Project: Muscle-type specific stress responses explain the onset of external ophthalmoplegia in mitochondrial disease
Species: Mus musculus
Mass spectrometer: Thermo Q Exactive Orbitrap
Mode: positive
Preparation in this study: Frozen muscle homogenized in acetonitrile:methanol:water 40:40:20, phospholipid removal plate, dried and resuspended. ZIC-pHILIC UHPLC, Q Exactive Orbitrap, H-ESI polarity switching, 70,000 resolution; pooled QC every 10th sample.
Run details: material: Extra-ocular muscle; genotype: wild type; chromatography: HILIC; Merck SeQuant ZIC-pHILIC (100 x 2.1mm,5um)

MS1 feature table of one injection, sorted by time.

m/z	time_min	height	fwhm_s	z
171.076	10.97	9.6e5	22	-
273.075	10.97	9.5e5	12	-
87.055	10.97	8.6e5	22	-
202.180	10.97	7.8e5	46	-
56.050	10.97	4.4e5	24	-
132.101	11.05	2.1e6	15	-
132.057	11.05	1.3e6	9	-
69.045	11.05	7.4e5	41	-
154.059	11.05	5.9e5	10	-
91.667	11.05	4.5e5	8	-
315.142	11.07	1.5e6	9	-
57.045	11.07	1.5e6	9	-
128.018	11.07	8.4e5	7	-
406.202	11.09	1.2e6	35	1
132.044	11.09	9.4e5	8	-
139.018	11.11	8.4e5	59	-
81.045	11.11	4.3e5	116	-
58.065	11.11	3.7e5	17	-
158.045	11.13	2.2e6	10	-
360.149	11.13	7.8e5	8	-
123.040	11.13	7.1e5	27	-
358.183	11.13	4.8e5	8	-
262.050	11.13	4.4e5	15	-
59.073	11.13	2.2e5	13	-
198.053	11.15	6.2e5	9	-
88.076	11.15	6.2e5	12	-
84.064	11.17	2.2e5	19	-
228.111	11.19	9.3e5	9	-
114.091	11.19	2.5e5	26	-
198.087	11.21	1.1e6	10	-
249.095	11.21	1.0e6	12	-
238.045	11.21	7.2e5	8	-
164.082	11.21	5.9e5	9	-
251.185	11.21	2.3e5	7	-
181.108	11.23	1.1e6	13	-
144.065	11.23	6.8e5	9	-
209.103	11.23	6.2e5	9	-
97.991	11.23	4.0e5	49	-
88.039	11.24	1.7e6	13	-
100.112	11.24	3.7e5	23	-
150.113	11.24	3.6e5	475	-
148.073	11.24	3.1e5	8	-
292.212	11.24	2.2e5	9	-
310.113	11.26	1.6e6	10	1
292.103	11.26	1.0e6	9	-
116.034	11.26	7.9e5	12	-
128.071	11.26	7.0e5	12	-
225.131	11.26	5.6e5	41	-
315.158	11.26	4.3e5	10	-
105.068	11.26	4.2e5	5	-
74.024	11.26	4.1e5	12	-
407.205	11.26	3.5e5	17	-
198.185	11.26	2.8e5	22	-
62.229	11.26	1.9e5	9	-
213.094	11.26	1.9e5	30	-
69.034	11.28	9.0e5	13	-
136.022	11.28	6.1e5	168	-
62.230	11.28	3.5e5	9	-
97.040	11.28	3.4e5	16	-
582.060	11.28	2.8e5	15	-
82.065	11.28	1.8e5	7	-
306.058	11.30	1.3e6	9	-
190.047	11.30	1.1e6	10	-
190.107	11.30	8.7e5	43	-
275.053	11.30	6.8e5	10	-
202.989	11.30	4.1e5	12	-
166.086	11.30	2.4e5	21	-
234.097	11.30	1.2e5	10	-
278.063	11.32	1.3e6	7	-
140.011	11.32	1.1e6	10	-
60.045	11.32	1.1e6	13	-
82.053	11.32	9.6e5	112	-
132.119	11.32	5.6e5	12	-
276.084	11.32	3.3e5	6	-
218.079	11.32	3.0e5	7	-
234.134	11.32	2.2e5	10	-
214.047	11.32	2.2e5	12	-
112.050	11.32	2.1e5	12	-
104.075	11.32	1.9e5	9	-
252.108	11.32	1.9e5	10	-
172.170	11.32	1.2e5	22	-
178.071	11.32	1.1e5	10	-
345.034	11.34	9.0e5	8	-
293.098	11.34	6.1e5	7	-
245.061	11.34	4.5e5	10	-
378.071	11.34	4.0e5	12	-
100.076	11.34	3.9e5	35	-
350.015	11.34	3.7e5	10	-
187.012	11.34	3.3e5	12	-
335.063	11.34	2.8e5	8	-
109.069	11.34	2.6e5	8	-
264.040	11.34	2.2e5	6	-
360.060	11.34	1.6e5	12	-
118.122	11.34	1.2e5	8	-
222.170	11.34	1.0e5	14	-
231.097	11.36	1.2e6	9	-
249.063	11.36	4.0e5	15	-
315.080	11.36	3.1e5	9	-
309.129	11.36	2.8e5	17	-
111.092	11.36	1.6e5	6	-
